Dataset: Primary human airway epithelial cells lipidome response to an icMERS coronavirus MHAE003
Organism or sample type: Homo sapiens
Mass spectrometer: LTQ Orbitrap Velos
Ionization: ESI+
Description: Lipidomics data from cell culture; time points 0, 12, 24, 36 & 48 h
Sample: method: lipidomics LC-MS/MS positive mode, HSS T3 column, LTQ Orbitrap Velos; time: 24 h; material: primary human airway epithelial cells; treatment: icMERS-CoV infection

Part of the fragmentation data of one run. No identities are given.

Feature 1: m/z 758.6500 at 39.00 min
(124.9995, 0.02)  (149.0438, 0.02)  (184.0728, 1.00)  (221.0833, 0.01)  (225.0421, 0.01)  (281.0499, 0.03)  (284.3304, 0.72)  (285.3338, 0.87)  (286.3369, 0.29)  (299.0604, 0.04)  (341.0156, 0.02)  (355.0700, 0.02)  (359.0269, 0.02)  (415.0355, 0.02)  (429.0894, 0.01)

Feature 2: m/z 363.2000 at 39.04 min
(249.0667, 0.07)  (250.0704, 0.13)  (251.0727, 0.02)  (305.1298, 0.22)  (306.1330, 1.00)  (307.1357, 0.26)  (335.2568, 0.02)  (363.1985, 0.89)

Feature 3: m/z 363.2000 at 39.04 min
(137.1297, 0.01)  (149.1789, 0.01)  (247.2484, 0.04)  (249.2113, 0.01)  (250.1461, 0.02)  (251.2120, 0.01)  (265.3042, 0.01)  (305.2100, 0.23)  (306.2365, 1.00)  (307.1954, 0.38)  (308.0186, 0.01)  (335.3057, 0.03)

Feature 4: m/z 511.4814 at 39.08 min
(138.1724, 0.01)  (213.2167, 0.22)  (213.9082, 0.02)  (420.6510, 0.06)  (436.7255, 0.01)  (453.5503, 0.01)  (455.4445, 0.03)  (465.6987, 0.02)  (476.6562, 0.03)  (477.6804, 0.20)  (478.6567, 0.18)  (492.7906, 0.01)  (493.6547, 0.10)  (494.6588, 1.00)  (495.6049, 0.02)

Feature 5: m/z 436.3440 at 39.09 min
(123.0986, 0.02)  (138.1327, 0.02)  (154.1277, 0.01)  (167.0941, 0.01)  (179.1489, 0.02)  (196.1785, 0.01)  (338.3977, 0.03)  (379.3929, 0.02)  (380.3623, 0.03)  (391.3731, 0.07)  (419.4104, 1.00)  (420.0958, 0.05)

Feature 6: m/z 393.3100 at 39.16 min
(151.1431, 0.01)  (201.2567, 0.01)  (215.2632, 0.02)  (225.2341, 0.02)  (253.2645, 0.03)  (281.3009, 0.03)  (309.3458, 1.00)  (310.2879, 0.04)  (337.3357, 0.05)  (364.2533, 0.02)  (365.4073, 0.73)  (366.1097, 0.04)  (376.3788, 0.11)

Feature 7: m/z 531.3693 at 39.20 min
(279.3400, 0.08)  (319.3878, 0.08)  (341.3802, 0.09)  (376.3557, 0.17)  (399.2810, 0.09)  (402.8051, 0.08)  (411.4361, 0.06)  (419.4794, 0.16)  (459.4926, 0.18)  (471.4302, 0.25)  (472.5650, 0.20)  (473.6652, 0.14)  (474.7805, 0.25)  (475.5334, 0.80)  (501.6727, 0.06)  (512.6032, 0.12)  (513.7011, 1.00)  (514.5327, 0.08)

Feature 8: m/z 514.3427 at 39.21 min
(402.3708, 0.19)  (458.4623, 1.00)  (459.3985, 0.04)  (495.7417, 0.01)  (497.6678, 0.02)

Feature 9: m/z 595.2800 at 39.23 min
(322.1398, 0.37)  (519.6295, 0.03)  (521.6874, 0.05)  (531.6450, 0.05)  (534.6906, 0.05)  (535.7091, 0.07)  (536.7572, 0.03)  (537.7357, 0.04)  (538.6777, 0.04)  (539.5360, 0.09)  (549.6512, 0.03)  (550.6544, 0.04)  (558.7377, 0.03)  (559.7777, 0.04)  (563.6860, 0.03)  (576.6575, 0.25)  (577.8651, 0.67)  (578.4821, 1.00)

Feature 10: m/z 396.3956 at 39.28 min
(95.1310, 0.21)  (99.0832, 0.35)  (151.1711, 0.24)  (210.9875, 0.21)  (283.2568, 0.26)  (285.2664, 0.25)  (311.3184, 0.26)  (339.6686, 0.25)  (364.4512, 1.00)  (365.4091, 0.21)

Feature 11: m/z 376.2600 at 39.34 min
(109.1290, 0.43)  (125.1025, 0.30)  (132.0531, 0.24)  (135.1178, 0.17)  (151.1569, 0.33)  (207.2518, 0.65)  (250.2963, 0.28)  (264.3049, 0.35)  (291.2929, 0.24)  (292.2527, 0.39)  (293.2885, 1.00)  (294.0255, 0.26)  (303.3013, 0.22)  (318.3716, 0.36)  (320.3765, 0.51)  (340.3985, 0.31)  (341.3802, 0.20)  (359.4219, 0.76)

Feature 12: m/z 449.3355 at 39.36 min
(123.1230, 0.41)  (137.0445, 0.14)  (140.1737, 0.24)  (151.2000, 0.30)  (179.1965, 0.17)  (193.2112, 0.19)  (195.0416, 0.15)  (221.2663, 0.13)  (239.2982, 0.14)  (265.3294, 0.13)  (309.3448, 0.32)  (323.3742, 0.15)  (337.3593, 0.24)  (393.4827, 1.00)  (403.4979, 0.43)  (404.4671, 0.20)  (421.6695, 0.29)  (433.2514, 0.32)

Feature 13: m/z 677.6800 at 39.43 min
(553.6409, 0.39)  (565.7278, 0.07)  (588.8599, 0.06)  (589.8322, 0.05)  (601.7256, 0.05)  (603.5985, 0.16)  (617.6187, 0.11)  (618.9485, 0.04)  (619.8049, 0.13)  (621.6232, 0.18)  (632.6367, 0.05)  (633.6520, 0.04)  (641.7331, 0.05)  (645.8846, 0.04)  (658.9638, 0.13)  (659.6796, 1.00)  (660.7689, 0.07)  (665.9573, 0.04)

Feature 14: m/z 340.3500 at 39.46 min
(83.1129, 0.65)  (97.1283, 0.96)  (109.1433, 0.60)  (150.1560, 1.00)  (226.2552, 0.52)  (242.2997, 0.74)

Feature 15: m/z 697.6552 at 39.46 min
(360.4451, 0.24)  (577.7864, 0.18)  (579.5660, 0.13)  (599.7012, 1.00)  (600.7567, 0.33)  (603.7582, 0.13)  (609.8208, 0.12)  (623.6698, 0.24)  (635.1251, 0.11)  (637.8514, 0.29)  (638.7899, 0.31)  (639.7333, 0.22)  (641.7411, 0.13)  (652.7532, 0.12)  (676.0532, 0.13)  (679.7581, 0.68)  (680.7427, 0.39)  (689.0595, 0.11)

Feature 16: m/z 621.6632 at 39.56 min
(463.5045, 0.06)  (489.6844, 0.08)  (497.5399, 0.07)  (503.6764, 0.05)  (509.5101, 0.05)  (523.6351, 0.05)  (533.6733, 0.06)  (547.5881, 0.14)  (561.5861, 0.27)  (562.5438, 0.05)  (563.6295, 0.17)  (564.6772, 0.06)  (565.6241, 0.29)  (576.6181, 0.06)  (585.6964, 0.10)  (589.7549, 0.07)  (603.6832, 1.00)  (604.6315, 0.14)

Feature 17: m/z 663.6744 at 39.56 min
(95.0857, 0.01)  (155.9299, 0.01)  (179.1012, 0.02)  (180.8598, 0.02)  (184.0728, 0.06)  (213.8994, 0.01)  (335.9799, 0.02)  (363.7217, 0.02)  (411.7964, 0.02)  (439.2023, 0.13)  (454.4502, 0.01)  (494.7458, 0.02)  (495.2637, 1.00)  (527.2795, 0.01)  (551.3273, 0.80)  (551.4506, 0.02)  (603.5394, 0.03)  (607.3925, 0.22)

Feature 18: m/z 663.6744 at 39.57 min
(326.3781, 0.08)  (491.5589, 0.01)  (551.4540, 0.14)  (575.6200, 0.01)  (589.7235, 0.01)  (603.6310, 0.06)  (605.6863, 0.03)  (607.5266, 1.00)  (608.3375, 0.05)  (627.7899, 0.01)  (631.7621, 0.02)  (645.7126, 0.13)  (646.7441, 0.02)

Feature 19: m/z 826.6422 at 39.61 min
(377.3429, 0.09)  (433.3853, 0.14)  (489.4731, 1.00)  (490.4330, 0.09)  (545.6813, 0.06)  (641.7444, 0.29)  (684.6210, 0.05)  (696.7506, 0.09)  (714.7327, 0.29)  (728.8901, 0.06)  (752.9070, 0.04)  (763.8022, 0.04)  (766.8121, 0.04)  (767.6692, 0.13)  (768.8593, 0.04)  (790.8998, 0.04)  (808.8291, 0.39)  (809.7089, 0.08)

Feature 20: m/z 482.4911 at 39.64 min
(151.1945, 0.06)  (169.2176, 1.00)  (183.1978, 0.09)  (283.3244, 0.08)  (397.1448, 0.05)  (404.4498, 0.05)  (421.6559, 0.08)  (422.6591, 0.18)  (423.6537, 0.10)  (424.5222, 0.27)  (434.8524, 0.06)  (435.6945, 0.09)  (436.6694, 0.21)  (439.6820, 0.05)  (440.4985, 0.07)  (445.6686, 0.17)  (448.6580, 0.12)  (463.6509, 0.70)

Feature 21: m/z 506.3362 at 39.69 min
(205.1866, 0.02)  (373.4522, 0.07)  (428.8152, 0.01)  (431.6557, 0.02)  (446.6936, 0.08)  (447.5219, 0.04)  (449.7295, 0.06)  (459.8418, 0.02)  (463.8321, 0.02)  (464.7379, 0.03)  (469.6687, 0.02)  (474.6795, 0.07)  (475.7613, 0.02)  (478.7079, 0.02)  (487.6753, 0.23)  (488.6517, 1.00)  (490.4345, 0.02)

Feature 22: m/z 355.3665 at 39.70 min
(103.1043, 0.27)  (104.0680, 0.10)  (137.1714, 0.04)  (155.1934, 0.04)  (173.2070, 0.03)  (175.1541, 0.11)  (199.2329, 0.03)  (243.2769, 0.03)  (267.0845, 0.21)  (268.0801, 0.06)  (285.2522, 0.03)  (295.3463, 0.05)  (297.3228, 0.07)  (309.1140, 0.04)  (310.3293, 0.06)  (320.3408, 0.09)  (323.3344, 0.07)  (337.4141, 1.00)

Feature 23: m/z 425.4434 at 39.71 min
(109.1277, 0.08)  (141.1724, 0.09)  (151.1574, 0.07)  (165.1288, 0.05)  (169.2136, 0.06)  (239.2935, 0.06)  (257.2558, 0.44)  (285.2869, 0.05)  (295.2571, 0.11)  (299.2820, 0.14)  (313.3564, 0.05)  (323.3984, 0.10)  (351.2979, 0.24)  (365.4208, 0.29)  (369.3440, 1.00)  (389.4420, 0.30)  (406.8539, 0.29)  (408.5003, 0.47)

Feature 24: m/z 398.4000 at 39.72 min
(97.1301, 0.09)  (111.1288, 0.18)  (130.1212, 0.05)  (144.1895, 0.06)  (267.9219, 0.05)  (297.6842, 0.04)  (314.2510, 0.07)  (337.6839, 0.23)  (355.4027, 0.06)  (363.3930, 0.04)  (379.8767, 0.26)  (381.4443, 1.00)

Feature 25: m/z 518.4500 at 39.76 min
(251.2983, 0.06)  (277.3146, 0.03)  (291.2671, 0.04)  (350.3969, 0.01)  (405.7052, 0.01)  (406.4708, 1.00)  (407.3418, 0.04)  (462.5094, 0.01)  (473.4544, 0.04)  (501.5672, 0.08)

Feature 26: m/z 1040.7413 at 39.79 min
(227.2511, 0.58)  (255.2613, 1.00)  (256.1422, 0.04)  (271.2476, 0.02)  (287.2216, 0.01)  (359.3408, 0.03)  (387.3770, 0.02)  (487.5766, 0.02)  (515.5472, 0.03)  (531.5232, 0.01)  (559.5865, 0.02)  (575.5788, 0.01)  (603.6332, 0.01)  (769.7896, 0.02)  (797.7991, 0.02)  (1022.1956, 0.02)  (1023.9763, 0.21)

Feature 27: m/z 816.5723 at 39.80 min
(184.0905, 0.07)  (533.6775, 0.02)  (631.7189, 0.25)  (662.7201, 0.10)  (675.7094, 0.06)  (686.3242, 0.02)  (702.6486, 0.04)  (704.8491, 0.02)  (731.7850, 0.01)  (757.8314, 0.02)  (758.7650, 0.02)  (764.8011, 0.02)  (780.7589, 0.12)  (781.7172, 0.02)  (782.7954, 0.43)  (784.8014, 0.01)  (798.7789, 1.00)  (799.7054, 0.10)

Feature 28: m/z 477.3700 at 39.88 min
(123.1444, 0.03)  (137.1793, 0.03)  (151.1650, 0.06)  (165.0942, 0.02)  (209.2610, 0.09)  (349.3786, 0.03)  (403.4581, 0.02)  (417.4749, 0.07)  (419.4954, 0.08)  (420.5107, 0.08)  (421.4114, 0.32)  (434.7029, 0.03)  (441.4860, 0.07)  (445.5052, 0.10)  (446.5255, 0.02)  (458.5388, 0.18)  (459.5471, 1.00)  (460.4921, 0.17)

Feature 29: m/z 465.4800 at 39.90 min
(123.1198, 0.02)  (140.1152, 0.79)  (155.1433, 0.01)  (180.9442, 0.02)  (295.3611, 0.01)  (311.3431, 0.02)  (343.4118, 0.02)  (379.8129, 0.01)  (381.3991, 0.02)  (405.4231, 0.08)  (407.4796, 0.04)  (409.3405, 0.47)  (420.4514, 0.22)  (421.4613, 0.02)  (429.5167, 0.07)  (433.5301, 0.06)  (447.5297, 1.00)  (448.3837, 0.17)

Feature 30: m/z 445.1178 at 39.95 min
(121.0359, 0.02)  (123.0711, 0.02)  (132.1619, 0.22)  (149.0667, 0.06)  (165.1265, 0.03)  (193.1370, 0.03)  (207.2178, 0.03)  (217.1961, 0.03)  (305.3351, 0.04)  (341.1234, 0.05)  (385.4002, 0.04)  (388.4671, 0.05)  (389.3626, 0.05)  (399.4595, 0.03)  (426.5078, 0.11)  (427.5149, 0.39)  (429.1494, 1.00)  (430.0818, 0.03)
